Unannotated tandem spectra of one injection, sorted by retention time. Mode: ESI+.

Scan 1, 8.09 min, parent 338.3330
BEGIN PEAKS
	80.029 -- 5
	81.039 -- 4
	82.912 -- 3
	84.052 -- 4
	85.072 -- 6
	97.072 -- 15
	99.053 -- 4
	111.052 -- 7
	113.065 -- 3
	121.075 -- 3
	123.089 -- 4
	128.080 -- 4
	139.088 -- 3
	177.146 -- 4
	184.868 -- 7
	198.169 -- 7
	205.176 -- 4
	223.187 -- 4
	226.201 -- 4
	240.213 -- 5
	257.260 -- 4
	303.163 -- 4
	303.296 -- 4
	319.301 -- 4
	321.304 -- 15
	322.312 -- 6
	336.211 -- 5
	338.332 -- 100
END PEAKS

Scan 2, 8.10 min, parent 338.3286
BEGIN PEAKS
	80.917 -- 9
	83.056 -- 10
	86.027 -- 5
	95.058 -- 4
	107.058 -- 6
	108.063 -- 5
	109.075 -- 6
	113.109 -- 5
	115.077 -- 5
	121.077 -- 7
	128.082 -- 10
	138.892 -- 6
	149.107 -- 7
	179.087 -- 6
	184.870 -- 9
	185.049 -- 5
	191.160 -- 4
	220.202 -- 5
	238.250 -- 6
	244.830 -- 8
	285.063 -- 4
	297.301 -- 5
	302.782 -- 5
	303.305 -- 10
	321.305 -- 21
	336.125 -- 6
	336.191 -- 8
	338.333 -- 100
END PEAKS

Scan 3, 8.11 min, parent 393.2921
BEGIN PEAKS
	82.914 -- 5
	137.031 -- 6
	139.016 -- 5
	149.003 -- 7
	167.017 -- 5
	177.036 -- 6
	183.035 -- 5
	184.872 -- 10
	201.982 -- 7
	217.135 -- 4
	225.052 -- 5
	225.929 -- 6
	249.088 -- 4
	262.179 -- 7
	273.122 -- 7
	277.164 -- 8
	300.796 -- 4
	310.749 -- 5
	327.183 -- 5
	333.180 -- 5
	335.175 -- 9
	355.101 -- 4
	359.101 -- 4
	375.379 -- 4
	390.950 -- 5
	391.201 -- 8
	391.284 -- 7
	393.292 -- 100
END PEAKS

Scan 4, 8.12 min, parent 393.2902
BEGIN PEAKS
	80.919 -- 4
	95.055 -- 2
	109.075 -- 5
	127.084 -- 2
	135.099 -- 2
	149.006 -- 5
	158.096 -- 2
	181.066 -- 2
	185.118 -- 3
	196.847 -- 3
	197.059 -- 3
	220.180 -- 2
	227.077 -- 2
	228.993 -- 3
	242.830 -- 3
	254.926 -- 3
	263.148 -- 2
	279.108 -- 2
	279.146 -- 3
	281.154 -- 3
	300.800 -- 2
	307.203 -- 2
	316.752 -- 3
	322.184 -- 2
	331.175 -- 2
	391.203 -- 2
	391.321 -- 2
	393.292 -- 100
END PEAKS

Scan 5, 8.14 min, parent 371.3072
BEGIN PEAKS
	80.916 -- 15
	82.912 -- 6
	83.021 -- 7
	99.088 -- 6
	101.032 -- 32
	102.032 -- 7
	111.015 -- 16
	129.030 -- 100
	131.034 -- 6
	137.036 -- 7
	137.100 -- 7
	140.881 -- 8
	147.043 -- 57
	149.035 -- 6
	165.975 -- 6
	179.086 -- 6
	225.084 -- 7
	242.824 -- 6
	251.067 -- 8
	251.118 -- 7
	255.070 -- 7
	259.177 -- 6
	293.089 -- 6
	355.051 -- 9
	369.121 -- 7
	369.154 -- 6
	369.181 -- 8
	369.435 -- 13
END PEAKS

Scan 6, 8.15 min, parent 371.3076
BEGIN PEAKS
	99.012 -- 6
	101.031 -- 36
	103.954 -- 6
	111.017 -- 32
	113.034 -- 5
	113.108 -- 5
	123.059 -- 6
	129.030 -- 100
	130.035 -- 6
	138.007 -- 5
	138.880 -- 5
	140.063 -- 6
	147.044 -- 50
	147.092 -- 7
	166.071 -- 6
	179.082 -- 5
	219.000 -- 5
	241.165 -- 5
	252.107 -- 6
	260.992 -- 5
	267.031 -- 5
	284.809 -- 5
	309.175 -- 5
	334.263 -- 5
	350.996 -- 4
	356.843 -- 5
	369.186 -- 8
	369.429 -- 9
END PEAKS

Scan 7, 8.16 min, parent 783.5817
BEGIN PEAKS
	142.980 -- 9
	149.033 -- 7
	175.011 -- 8
	191.158 -- 7
	204.041 -- 7
	206.874 -- 8
	228.994 -- 12
	251.030 -- 7
	281.122 -- 7
	312.313 -- 10
	315.796 -- 9
	325.194 -- 8
	374.759 -- 8
	390.231 -- 11
	393.290 -- 100
	394.302 -- 31
	400.195 -- 9
	413.255 -- 37
	413.328 -- 9
	414.266 -- 34
	505.273 -- 9
	564.512 -- 9
	607.268 -- 12
	705.960 -- 8
	738.336 -- 8
	766.346 -- 11
	779.396 -- 7
	781.801 -- 8
END PEAKS

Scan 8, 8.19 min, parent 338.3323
BEGIN PEAKS
	81.038 -- 2
	82.048 -- 3
	83.018 -- 2
	83.057 -- 4
	85.071 -- 3
	86.028 -- 4
	93.042 -- 2
	95.058 -- 8
	97.038 -- 3
	97.071 -- 5
	100.048 -- 2
	109.074 -- 5
	111.086 -- 2
	114.065 -- 4
	121.079 -- 2
	123.090 -- 2
	135.091 -- 8
	170.137 -- 3
	184.873 -- 4
	221.202 -- 2
	240.217 -- 3
	268.247 -- 4
	282.264 -- 2
	303.291 -- 8
	304.296 -- 2
	321.308 -- 20
	322.311 -- 5
	338.333 -- 100
END PEAKS

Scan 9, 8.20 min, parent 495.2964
BEGIN PEAKS
	97.072 -- 8
	123.017 -- 8
	123.914 -- 9
	142.035 -- 7
	153.066 -- 11
	164.053 -- 8
	165.142 -- 8
	193.062 -- 7
	198.841 -- 7
	249.096 -- 9
	250.109 -- 10
	258.123 -- 10
	259.104 -- 7
	267.104 -- 8
	275.193 -- 13
	294.223 -- 7
	309.126 -- 6
	337.138 -- 6
	354.198 -- 7
	373.190 -- 9
	375.171 -- 7
	389.197 -- 7
	434.249 -- 7
	437.206 -- 8
	449.249 -- 11
	449.722 -- 8
	492.434 -- 7
	495.296 -- 100
END PEAKS

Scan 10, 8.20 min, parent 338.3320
BEGIN PEAKS
	81.039 -- 2
	83.055 -- 7
	95.059 -- 4
	97.035 -- 3
	97.072 -- 6
	98.076 -- 2
	100.047 -- 4
	109.074 -- 2
	111.054 -- 3
	111.089 -- 3
	114.067 -- 2
	121.077 -- 2
	123.090 -- 2
	125.073 -- 3
	128.083 -- 4
	135.093 -- 4
	139.127 -- 2
	149.111 -- 2
	151.124 -- 2
	163.126 -- 4
	170.134 -- 4
	223.188 -- 2
	226.199 -- 3
	254.230 -- 2
	303.296 -- 10
	321.306 -- 22
	322.307 -- 5
	338.333 -- 100
END PEAKS

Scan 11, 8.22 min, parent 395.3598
BEGIN PEAKS
	81.040 -- 13
	93.041 -- 6
	95.057 -- 7
	111.089 -- 6
	128.038 -- 5
	129.046 -- 5
	131.058 -- 6
	133.077 -- 17
	135.094 -- 5
	145.079 -- 23
	147.094 -- 21
	159.097 -- 10
	160.096 -- 6
	173.114 -- 6
	179.156 -- 6
	181.065 -- 4
	187.128 -- 7
	188.144 -- 4
	199.130 -- 7
	213.150 -- 9
	235.997 -- 4
	255.195 -- 5
	276.266 -- 7
	300.270 -- 5
	316.301 -- 5
	335.170 -- 7
	393.181 -- 4
	395.361 -- 100
END PEAKS

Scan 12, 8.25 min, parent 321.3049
BEGIN PEAKS
	80.918 -- 6
	81.041 -- 11
	93.040 -- 7
	95.058 -- 8
	97.070 -- 6
	107.058 -- 6
	111.091 -- 7
	123.017 -- 8
	123.055 -- 6
	123.093 -- 8
	137.033 -- 4
	137.110 -- 12
	153.105 -- 5
	191.159 -- 8
	209.061 -- 10
	235.222 -- 6
	243.046 -- 8
	247.235 -- 11
	247.310 -- 4
	261.016 -- 8
	261.248 -- 5
	263.107 -- 7
	296.782 -- 10
	303.297 -- 14
	319.213 -- 7
	319.288 -- 6
	321.306 -- 100
END PEAKS

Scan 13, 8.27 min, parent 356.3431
BEGIN PEAKS
	80.915 -- 8
	82.915 -- 17
	83.022 -- 15
	95.057 -- 14
	99.090 -- 15
	111.015 -- 12
	111.050 -- 10
	115.032 -- 11
	123.014 -- 12
	123.090 -- 8
	125.090 -- 13
	125.106 -- 10
	135.091 -- 15
	149.067 -- 10
	177.069 -- 18
	184.870 -- 25
	225.095 -- 14
	227.111 -- 10
	236.076 -- 11
	251.221 -- 9
	259.855 -- 12
	277.061 -- 9
	278.203 -- 10
	292.081 -- 9
	336.212 -- 11
	338.329 -- 10
	340.245 -- 8
	356.341 -- 100
END PEAKS

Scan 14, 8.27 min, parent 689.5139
BEGIN PEAKS
	113.074 -- 15
	132.962 -- 11
	148.952 -- 12
	162.888 -- 15
	193.064 -- 11
	265.087 -- 11
	265.126 -- 11
	268.154 -- 11
	269.093 -- 12
	269.127 -- 13
	279.016 -- 15
	294.150 -- 12
	295.150 -- 12
	305.828 -- 12
	336.853 -- 11
	337.147 -- 15
	366.172 -- 15
	477.201 -- 11
	522.986 -- 12
	523.179 -- 14
	556.683 -- 13
	569.351 -- 11
	586.439 -- 18
	610.907 -- 12
	642.642 -- 10
	686.432 -- 18
	687.531 -- 12
	689.518 -- 100
END PEAKS

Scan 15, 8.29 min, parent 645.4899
BEGIN PEAKS
	121.041 -- 12
	123.015 -- 8
	131.067 -- 11
	135.057 -- 13
	180.087 -- 7
	203.089 -- 7
	221.057 -- 7
	234.143 -- 7
	262.141 -- 9
	269.121 -- 6
	285.800 -- 7
	295.034 -- 8
	302.789 -- 7
	307.137 -- 10
	310.088 -- 9
	311.253 -- 8
	321.303 -- 7
	360.070 -- 7
	366.199 -- 9
	421.251 -- 6
	530.384 -- 8
	542.851 -- 7
	550.270 -- 9
	586.222 -- 12
	619.205 -- 7
	643.495 -- 7
	643.587 -- 7
	645.492 -- 100
END PEAKS

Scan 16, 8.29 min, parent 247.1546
BEGIN PEAKS
	80.922 -- 2
	83.031 -- 1
	107.030 -- 2
	107.941 -- 2
	124.025 -- 2
	124.062 -- 100
	125.065 -- 5
	148.065 -- 13
	165.091 -- 3
	184.190 -- 1
	189.095 -- 2
	202.982 -- 1
	206.126 -- 2
	230.122 -- 1
	247.152 -- 22
END PEAKS

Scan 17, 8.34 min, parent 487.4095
BEGIN PEAKS
	125.071 -- 9
	156.927 -- 12
	173.989 -- 11
	181.064 -- 14
	184.962 -- 13
	200.841 -- 10
	210.993 -- 13
	255.106 -- 9
	270.232 -- 9
	272.845 -- 10
	278.134 -- 10
	293.135 -- 12
	297.111 -- 10
	298.082 -- 11
	331.186 -- 14
	350.781 -- 9
	413.330 -- 10
	417.105 -- 12
	426.163 -- 10
	431.270 -- 14
	442.150 -- 12
	442.719 -- 12
	442.790 -- 10
	460.287 -- 12
	484.331 -- 9
	484.485 -- 12
	485.214 -- 30
	487.411 -- 100
END PEAKS

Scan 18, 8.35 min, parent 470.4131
BEGIN PEAKS
	88.045 -- 7
	106.059 -- 12
	137.033 -- 9
	139.011 -- 9
	175.053 -- 8
	186.036 -- 8
	191.005 -- 9
	207.100 -- 10
	227.182 -- 14
	251.083 -- 10
	256.157 -- 7
	267.114 -- 8
	270.231 -- 100
	271.227 -- 6
	279.116 -- 7
	288.243 -- 22
	289.239 -- 8
	303.831 -- 7
	327.142 -- 10
	342.760 -- 7
	352.038 -- 8
	370.076 -- 7
	410.136 -- 7
	413.272 -- 8
	467.834 -- 8
	468.224 -- 11
	468.263 -- 10
	468.819 -- 9
END PEAKS

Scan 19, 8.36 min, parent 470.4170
BEGIN PEAKS
	88.047 -- 3
	109.038 -- 3
	115.046 -- 3
	128.930 -- 2
	133.944 -- 4
	140.009 -- 2
	142.962 -- 2
	182.070 -- 2
	184.870 -- 3
	201.844 -- 2
	209.057 -- 2
	226.069 -- 3
	226.933 -- 3
	227.186 -- 6
	228.186 -- 4
	236.982 -- 3
	270.230 -- 100
	271.048 -- 2
	271.235 -- 14
	284.804 -- 4
	288.244 -- 4
	299.802 -- 2
	303.073 -- 4
	303.099 -- 3
	411.371 -- 3
	415.190 -- 3
	452.404 -- 4
	468.249 -- 4
END PEAKS

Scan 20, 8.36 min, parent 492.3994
BEGIN PEAKS
	90.945 -- 9
	95.055 -- 8
	117.933 -- 8
	148.064 -- 7
	154.096 -- 8
	161.066 -- 8
	184.959 -- 9
	191.048 -- 9
	193.074 -- 9
	242.986 -- 10
	251.145 -- 9
	252.213 -- 7
	270.187 -- 8
	270.230 -- 100
	271.231 -- 15
	284.800 -- 14
	315.171 -- 7
	333.779 -- 8
	340.143 -- 9
	421.341 -- 14
	425.201 -- 8
	445.285 -- 9
	449.964 -- 10
	471.791 -- 13
	473.249 -- 8
	473.784 -- 9
	490.219 -- 12
	492.397 -- 77
END PEAKS

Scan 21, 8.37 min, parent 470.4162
BEGIN PEAKS
	90.939 -- 1
	106.058 -- 3
	109.075 -- 1
	123.056 -- 3
	131.063 -- 1
	152.983 -- 1
	223.072 -- 1
	224.006 -- 1
	226.201 -- 3
	227.185 -- 9
	235.109 -- 1
	243.082 -- 1
	252.214 -- 2
	255.105 -- 2
	263.150 -- 2
	269.118 -- 1
	270.230 -- 100
	271.234 -- 20
	284.043 -- 1
	288.134 -- 2
	288.244 -- 7
	293.161 -- 1
	296.986 -- 1
	327.944 -- 1
	342.768 -- 2
	343.763 -- 1
	413.208 -- 1
	425.117 -- 2
END PEAKS

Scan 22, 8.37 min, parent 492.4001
BEGIN PEAKS
	80.915 -- 3
	100.046 -- 3
	139.048 -- 3
	149.072 -- 4
	183.045 -- 2
	205.025 -- 3
	221.100 -- 4
	226.204 -- 10
	243.142 -- 2
	251.162 -- 2
	252.933 -- 2
	263.088 -- 3
	270.230 -- 100
	271.233 -- 20
	295.105 -- 2
	307.145 -- 2
	346.780 -- 2
	402.013 -- 3
	403.204 -- 2
	405.986 -- 2
	433.212 -- 2
	433.322 -- 2
	446.321 -- 2
	476.305 -- 2
	477.420 -- 2
	489.307 -- 2
	489.381 -- 2
	492.399 -- 83
END PEAKS

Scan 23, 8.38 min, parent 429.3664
BEGIN PEAKS
	80.916 -- 7
	85.069 -- 4
	122.083 -- 4
	137.107 -- 7
	145.079 -- 6
	147.095 -- 10
	151.092 -- 4
	175.126 -- 3
	181.066 -- 8
	193.102 -- 4
	193.166 -- 4
	202.146 -- 4
	203.011 -- 4
	205.025 -- 6
	212.837 -- 4
	215.125 -- 4
	227.169 -- 4
	243.158 -- 4
	251.086 -- 5
	253.174 -- 6
	258.813 -- 4
	286.955 -- 5
	372.151 -- 5
	395.167 -- 4
	411.358 -- 8
	427.229 -- 7
	427.297 -- 12
	429.368 -- 100
END PEAKS

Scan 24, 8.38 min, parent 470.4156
BEGIN PEAKS
	88.048 -- 3
	106.025 -- 1
	106.060 -- 3
	226.198 -- 3
	227.184 -- 5
	270.230 -- 100
	271.234 -- 18
	272.235 -- 2
	288.240 -- 14
	289.248 -- 1
	452.400 -- 3
	470.417 -- 7
END PEAKS

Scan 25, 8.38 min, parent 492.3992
BEGIN PEAKS
	123.052 -- 2
	125.109 -- 2
	161.119 -- 2
	164.900 -- 1
	186.113 -- 1
	205.070 -- 1
	226.198 -- 6
	237.054 -- 1
	270.162 -- 2
	270.230 -- 100
	270.744 -- 1
	271.234 -- 17
	272.223 -- 1
	277.788 -- 2
	291.110 -- 2
	291.991 -- 2
	293.128 -- 2
	303.125 -- 1
	319.178 -- 1
	327.057 -- 1
	342.984 -- 2
	363.152 -- 1
	377.215 -- 1
	403.275 -- 2
	433.789 -- 2
	451.343 -- 2
	456.202 -- 1
	492.400 -- 72
END PEAKS

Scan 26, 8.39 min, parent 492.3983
BEGIN PEAKS
	80.917 -- 2
	101.071 -- 1
	124.094 -- 1
	136.950 -- 1
	172.951 -- 1
	219.049 -- 1
	226.202 -- 4
	237.091 -- 1
	245.217 -- 1
	270.230 -- 93
	271.232 -- 20
	272.237 -- 4
	310.223 -- 1
	310.819 -- 1
	327.787 -- 1
	362.232 -- 1
	375.319 -- 2
	387.190 -- 2
	419.322 -- 1
	421.206 -- 1
	451.354 -- 2
	457.252 -- 1
	477.346 -- 2
	477.428 -- 2
	480.102 -- 1
	489.394 -- 1
	490.224 -- 1
	492.400 -- 100
END PEAKS

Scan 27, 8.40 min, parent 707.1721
BEGIN PEAKS
	135.990 -- 3
	165.825 -- 3
	181.098 -- 3
	189.109 -- 3
	191.002 -- 4
	207.018 -- 3
	209.067 -- 3
	258.806 -- 4
	266.994 -- 4
	271.111 -- 3
	276.165 -- 3
	280.152 -- 3
	283.046 -- 4
	325.978 -- 3
	349.221 -- 3
	356.057 -- 4
	373.095 -- 5
	386.181 -- 3
	393.004 -- 5
	460.683 -- 3
	487.418 -- 3
	492.398 -- 3
	504.257 -- 3
	541.423 -- 3
	542.870 -- 3
	644.022 -- 3
	704.479 -- 3
	707.171 -- 100
END PEAKS

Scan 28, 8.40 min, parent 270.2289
BEGIN PEAKS
	95.059 -- 7
	97.071 -- 10
	99.131 -- 5
	101.953 -- 4
	106.979 -- 4
	119.061 -- 9
	121.038 -- 7
	124.063 -- 8
	151.090 -- 9
	165.068 -- 9
	169.996 -- 5
	174.997 -- 5
	186.200 -- 6
	195.084 -- 10
	207.826 -- 7
	211.082 -- 7
	213.110 -- 7
	230.121 -- 15
	252.229 -- 8
	270.229 -- 100
END PEAKS

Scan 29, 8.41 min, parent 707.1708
BEGIN PEAKS
	82.913 -- 1
	162.887 -- 1
	207.013 -- 2
	223.047 -- 1
	227.021 -- 1
	249.180 -- 1
	267.991 -- 2
	279.111 -- 1
	300.053 -- 1
	309.126 -- 1
	316.184 -- 1
	354.110 -- 1
	356.066 -- 1
	360.998 -- 1
	361.028 -- 1
	371.078 -- 2
	372.086 -- 1
	373.086 -- 2
	394.898 -- 1
	397.189 -- 1
	401.175 -- 1
	404.749 -- 1
	430.470 -- 1
	445.107 -- 1
	447.106 -- 1
	615.309 -- 1
	704.545 -- 1
	707.170 -- 100
END PEAKS

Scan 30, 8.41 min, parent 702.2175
BEGIN PEAKS
	169.013 -- 16
	207.017 -- 37
	208.013 -- 25
	223.047 -- 60
	225.027 -- 19
	226.025 -- 22
	265.009 -- 33
	266.980 -- 25
	268.977 -- 31
	281.035 -- 48
	283.033 -- 31
	291.114 -- 22
	297.073 -- 48
	299.053 -- 19
	326.972 -- 20
	355.059 -- 94
	356.060 -- 31
	359.021 -- 24
	371.091 -- 100
	372.090 -- 19
	373.077 -- 20
	406.963 -- 23
	407.180 -- 17
	429.087 -- 44
	430.080 -- 21
	445.122 -- 63
	446.111 -- 17
	447.114 -- 35
END PEAKS

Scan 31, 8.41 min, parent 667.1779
BEGIN PEAKS
	147.043 -- 28
	149.022 -- 15
	207.019 -- 19
	209.063 -- 16
	221.066 -- 45
	223.039 -- 12
	223.064 -- 12
	224.061 -- 11
	225.027 -- 15
	267.989 -- 15
	281.037 -- 20
	282.041 -- 14
	284.995 -- 18
	341.006 -- 38
	342.009 -- 23
	355.062 -- 56
	356.061 -- 13
	357.067 -- 14
	359.017 -- 42
	360.027 -- 15
	403.200 -- 15
	429.086 -- 100
	430.081 -- 60
	431.095 -- 14
	491.437 -- 12
	631.547 -- 11
	663.445 -- 12
	664.403 -- 11
END PEAKS

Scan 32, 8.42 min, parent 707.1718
BEGIN PEAKS
	143.088 -- 1
	176.022 -- 1
	206.878 -- 1
	209.053 -- 1
	223.048 -- 2
	225.027 -- 1
	266.985 -- 1
	281.035 -- 1
	282.038 -- 1
	286.005 -- 1
	297.068 -- 1
	299.049 -- 1
	301.044 -- 1
	343.004 -- 1
	344.768 -- 1
	346.780 -- 1
	351.167 -- 1
	357.064 -- 1
	360.036 -- 1
	360.091 -- 1
	371.092 -- 1
	373.095 -- 2
	430.091 -- 1
	446.161 -- 1
	702.474 -- 1
	704.356 -- 1
	705.216 -- 1
	707.170 -- 100
END PEAKS

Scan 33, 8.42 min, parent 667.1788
BEGIN PEAKS
	99.012 -- 13
	137.035 -- 13
	149.020 -- 24
	153.076 -- 14
	167.041 -- 14
	190.985 -- 12
	207.016 -- 20
	221.072 -- 20
	225.028 -- 47
	239.077 -- 55
	243.942 -- 15
	248.976 -- 21
	266.984 -- 22
	281.046 -- 20
	284.990 -- 13
	341.010 -- 55
	349.155 -- 19
	355.066 -- 64
	359.019 -- 52
	360.021 -- 37
	402.979 -- 13
	429.086 -- 100
	430.078 -- 17
	430.100 -- 23
	431.082 -- 43
	432.085 -- 13
	581.312 -- 13
	652.159 -- 16
END PEAKS

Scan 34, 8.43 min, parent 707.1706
BEGIN PEAKS
	162.884 -- 1
	184.869 -- 1
	207.015 -- 1
	208.010 -- 1
	209.010 -- 1
	211.002 -- 1
	219.132 -- 1
	223.047 -- 2
	237.098 -- 1
	281.036 -- 1
	283.036 -- 1
	287.125 -- 1
	297.069 -- 1
	300.066 -- 1
	355.055 -- 1
	356.066 -- 1
	357.064 -- 1
	362.225 -- 1
	371.098 -- 1
	373.099 -- 1
	425.235 -- 1
	429.081 -- 1
	431.076 -- 1
	447.107 -- 1
	523.724 -- 1
	561.570 -- 1
	705.341 -- 1
	707.170 -- 100
END PEAKS

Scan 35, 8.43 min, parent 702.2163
BEGIN PEAKS
	135.982 -- 18
	184.867 -- 36
	190.981 -- 29
	207.017 -- 27
	223.047 -- 90
	225.025 -- 29
	239.221 -- 23
	265.012 -- 25
	266.988 -- 31
	281.044 -- 44
	282.039 -- 28
	283.037 -- 21
	284.029 -- 18
	297.069 -- 22
	299.046 -- 55
	324.970 -- 27
	341.011 -- 20
	355.059 -- 57
	356.064 -- 40
	359.013 -- 49
	360.013 -- 34
	371.051 -- 25
	371.092 -- 100
	372.086 -- 22
	373.086 -- 18
	410.843 -- 19
	445.116 -- 65
	447.110 -- 37
END PEAKS

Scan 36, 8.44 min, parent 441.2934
BEGIN PEAKS
	90.948 -- 12
	137.032 -- 12
	138.047 -- 24
	143.051 -- 15
	148.960 -- 11
	164.058 -- 15
	183.086 -- 16
	184.870 -- 12
	191.008 -- 12
	193.060 -- 12
	205.992 -- 12
	242.833 -- 15
	249.090 -- 12
	263.168 -- 12
	273.050 -- 11
	283.112 -- 16
	295.144 -- 12
	295.257 -- 15
	307.145 -- 12
	319.138 -- 13
	365.331 -- 13
	384.171 -- 11
	422.380 -- 13
	429.378 -- 17
	439.178 -- 22
	439.231 -- 11
	439.302 -- 19
	441.294 -- 100
END PEAKS

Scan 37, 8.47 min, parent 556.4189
BEGIN PEAKS
	82.915 -- 16
	85.072 -- 7
	123.091 -- 7
	124.088 -- 20
	165.032 -- 9
	181.066 -- 8
	193.059 -- 8
	208.995 -- 9
	216.908 -- 16
	219.196 -- 7
	243.913 -- 8
	244.125 -- 9
	248.225 -- 9
	283.250 -- 42
	342.005 -- 7
	351.180 -- 7
	380.043 -- 9
	388.967 -- 8
	394.757 -- 8
	401.062 -- 8
	419.175 -- 7
	425.228 -- 11
	438.990 -- 7
	441.312 -- 8
	446.791 -- 7
	518.214 -- 7
	553.293 -- 9
	556.423 -- 100
END PEAKS

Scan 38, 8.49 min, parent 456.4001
BEGIN PEAKS
	80.919 -- 8
	137.072 -- 10
	142.102 -- 20
	156.112 -- 13
	164.992 -- 9
	170.065 -- 9
	174.105 -- 9
	174.128 -- 19
	190.883 -- 10
	229.184 -- 11
	231.039 -- 9
	253.098 -- 9
	256.816 -- 12
	267.111 -- 11
	281.119 -- 10
	290.950 -- 8
	321.246 -- 9
	346.766 -- 10
	356.008 -- 11
	356.305 -- 9
	371.806 -- 8
	384.182 -- 14
	395.281 -- 9
	409.410 -- 11
	413.187 -- 9
	454.234 -- 12
	454.424 -- 11
	456.402 -- 100
END PEAKS

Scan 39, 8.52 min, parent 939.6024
BEGIN PEAKS
	184.873 -- 14
	208.013 -- 9
	211.041 -- 8
	257.066 -- 10
	259.033 -- 7
	265.168 -- 13
	275.034 -- 7
	275.112 -- 10
	282.956 -- 9
	286.040 -- 8
	287.084 -- 9
	291.907 -- 7
	311.095 -- 7
	347.050 -- 7
	385.269 -- 8
	406.744 -- 8
	407.193 -- 8
	431.043 -- 8
	530.411 -- 7
	539.232 -- 7
	603.241 -- 7
	640.408 -- 7
	708.580 -- 7
	748.725 -- 7
	844.444 -- 8
	913.681 -- 7
	936.950 -- 8
	939.603 -- 100
END PEAKS

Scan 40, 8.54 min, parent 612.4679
BEGIN PEAKS
	80.918 -- 14
	82.914 -- 9
	95.018 -- 9
	150.052 -- 8
	153.068 -- 10
	159.095 -- 8
	190.885 -- 9
	255.189 -- 9
	283.221 -- 8
	284.799 -- 8
	337.144 -- 10
	338.328 -- 8
	339.254 -- 10
	361.028 -- 9
	368.922 -- 13
	371.092 -- 11
	391.221 -- 8
	393.297 -- 8
	410.227 -- 9
	423.353 -- 100
	423.411 -- 8
	424.356 -- 15
	474.285 -- 8
	539.216 -- 8
	569.990 -- 8
	570.956 -- 9
	575.358 -- 8
	596.494 -- 9
END PEAKS

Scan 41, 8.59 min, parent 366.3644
BEGIN PEAKS
	80.917 -- 23
	82.004 -- 6
	123.016 -- 11
	126.112 -- 9
	139.013 -- 9
	157.095 -- 7
	163.049 -- 6
	184.042 -- 6
	191.045 -- 7
	193.067 -- 6
	198.848 -- 7
	221.023 -- 9
	229.075 -- 7
	237.096 -- 9
	239.024 -- 11
	244.835 -- 7
	251.830 -- 6
	267.190 -- 8
	284.289 -- 20
	285.292 -- 24
	289.135 -- 7
	290.203 -- 7
	292.052 -- 6
	307.204 -- 6
	322.209 -- 9
	349.327 -- 8
	364.211 -- 8
	366.364 -- 100
END PEAKS

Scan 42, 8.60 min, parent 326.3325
BEGIN PEAKS
	82.977 -- 4
	99.050 -- 5
	121.077 -- 5
	131.032 -- 6
	137.034 -- 8
	140.008 -- 4
	164.068 -- 4
	170.067 -- 3
	181.026 -- 4
	184.871 -- 4
	191.015 -- 4
	197.040 -- 4
	197.061 -- 3
	221.099 -- 4
	225.093 -- 4
	237.132 -- 4
	243.875 -- 3
	251.106 -- 3
	258.105 -- 4
	263.878 -- 4
	273.067 -- 3
	284.083 -- 3
	297.094 -- 4
	302.035 -- 4
	309.863 -- 4
	324.142 -- 4
	324.190 -- 5
	326.333 -- 100
END PEAKS

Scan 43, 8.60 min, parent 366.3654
BEGIN PEAKS
	80.917 -- 24
	82.915 -- 18
	90.946 -- 11
	120.063 -- 8
	121.032 -- 9
	135.053 -- 8
	142.035 -- 8
	172.090 -- 7
	181.024 -- 9
	181.062 -- 9
	190.990 -- 8
	195.046 -- 7
	195.090 -- 9
	197.095 -- 7
	203.047 -- 7
	207.075 -- 9
	233.096 -- 8
	235.112 -- 10
	237.094 -- 17
	238.102 -- 7
	247.865 -- 10
	250.098 -- 9
	284.281 -- 52
	285.278 -- 12
	288.150 -- 8
	307.250 -- 7
	311.134 -- 7
	366.365 -- 100
END PEAKS

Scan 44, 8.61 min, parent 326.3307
BEGIN PEAKS
	79.989 -- 3
	98.892 -- 4
	100.082 -- 3
	109.076 -- 5
	122.007 -- 3
	124.992 -- 3
	133.058 -- 3
	134.976 -- 5
	165.956 -- 4
	177.070 -- 3
	181.076 -- 3
	183.041 -- 8
	184.867 -- 3
	193.072 -- 3
	197.060 -- 4
	213.107 -- 4
	237.096 -- 4
	249.306 -- 2
	255.106 -- 3
	265.086 -- 3
	267.004 -- 4
	267.069 -- 4
	267.108 -- 2
	269.951 -- 3
	284.763 -- 3
	310.301 -- 3
	324.148 -- 4
	326.334 -- 100
END PEAKS

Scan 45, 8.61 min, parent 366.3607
BEGIN PEAKS
	80.916 -- 100
	90.944 -- 38
	123.015 -- 49
	128.085 -- 39
	137.071 -- 44
	156.112 -- 37
	162.885 -- 41
	166.101 -- 42
	179.055 -- 83
	179.083 -- 51
	181.063 -- 88
	183.069 -- 41
	201.106 -- 46
	209.065 -- 52
	223.075 -- 38
	235.066 -- 44
	237.126 -- 43
	252.122 -- 37
	254.095 -- 53
	267.077 -- 72
	283.967 -- 37
	284.282 -- 72
	284.806 -- 54
	285.284 -- 67
	291.112 -- 36
	294.088 -- 53
	297.122 -- 58
	309.160 -- 43
END PEAKS

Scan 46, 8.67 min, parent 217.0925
BEGIN PEAKS
	80.916 -- 31
	82.915 -- 4
	91.949 -- 6
	111.018 -- 6
	124.060 -- 5
	132.967 -- 3
	136.064 -- 5
	170.138 -- 5
	171.125 -- 7
	217.089 -- 100
END PEAKS

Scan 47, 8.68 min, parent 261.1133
BEGIN PEAKS
	86.039 -- 80
	124.021 -- 69
	138.082 -- 90
	151.053 -- 63
	151.072 -- 61
	176.993 -- 63
	198.110 -- 65
	205.025 -- 100
	205.073 -- 82
	214.202 -- 78
	222.079 -- 71
	232.271 -- 53
	259.051 -- 63
END PEAKS

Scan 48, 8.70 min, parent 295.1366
BEGIN PEAKS
	82.914 -- 24
	83.053 -- 37
	90.949 -- 69
	109.038 -- 21
	123.017 -- 80
	123.049 -- 21
	124.998 -- 31
	177.064 -- 47
	179.113 -- 27
	181.073 -- 30
	186.139 -- 33
	205.102 -- 32
	220.757 -- 27
	221.097 -- 43
	227.934 -- 27
	231.114 -- 30
	233.098 -- 27
	233.891 -- 33
	235.061 -- 25
	235.115 -- 70
	236.117 -- 23
	237.091 -- 67
	254.272 -- 45
	266.008 -- 32
	279.096 -- 30
	293.131 -- 100
	293.165 -- 87
	293.199 -- 48
END PEAKS

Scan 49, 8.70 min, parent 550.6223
BEGIN PEAKS
	102.985 -- 5
	107.939 -- 2
	163.089 -- 2
	184.866 -- 2
	185.879 -- 3
	186.943 -- 3
	190.881 -- 3
	193.066 -- 2
	225.093 -- 3
	271.095 -- 2
	298.335 -- 6
	309.126 -- 3
	335.152 -- 4
	340.244 -- 2
	365.182 -- 3
	367.153 -- 4
	376.092 -- 2
	404.754 -- 2
	408.442 -- 2
	411.085 -- 3
	432.794 -- 2
	447.271 -- 2
	455.305 -- 2
	491.293 -- 3
	546.654 -- 3
	547.341 -- 2
	548.601 -- 2
	550.625 -- 100
END PEAKS

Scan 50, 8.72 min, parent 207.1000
BEGIN PEAKS
	83.013 -- 4
	83.028 -- 8
	90.947 -- 11
	122.045 -- 11
	123.017 -- 7
	124.026 -- 8
	124.061 -- 8
	125.049 -- 9
	126.949 -- 8
	132.035 -- 11
	148.064 -- 18
	150.043 -- 21
	165.093 -- 100
	166.077 -- 60
END PEAKS

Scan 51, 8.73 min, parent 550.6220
BEGIN PEAKS
	101.030 -- 3
	140.090 -- 2
	161.999 -- 3
	181.069 -- 3
	191.058 -- 2
	199.114 -- 2
	203.047 -- 2
	206.857 -- 2
	213.011 -- 3
	217.068 -- 2
	236.119 -- 3
	238.936 -- 2
	253.088 -- 3
	263.041 -- 3
	268.838 -- 3
	293.266 -- 3
	295.264 -- 2
	298.338 -- 10
	325.121 -- 2
	353.236 -- 3
	379.169 -- 3
	383.178 -- 2
	425.765 -- 2
	507.283 -- 3
	532.461 -- 3
	548.280 -- 2
	548.437 -- 3
	550.629 -- 100
END PEAKS

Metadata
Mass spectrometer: maXis
Study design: Evaluation of a fecal sampling kit by LC-MS, comparing swab storage solutions of 95% versus 100% ethanol. Kit components (swabs, solutions) and solvents were run as blanks alongside human fecal swab samples.
Run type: blank
Study: 20200205 FecalKit LCMS Evaluation
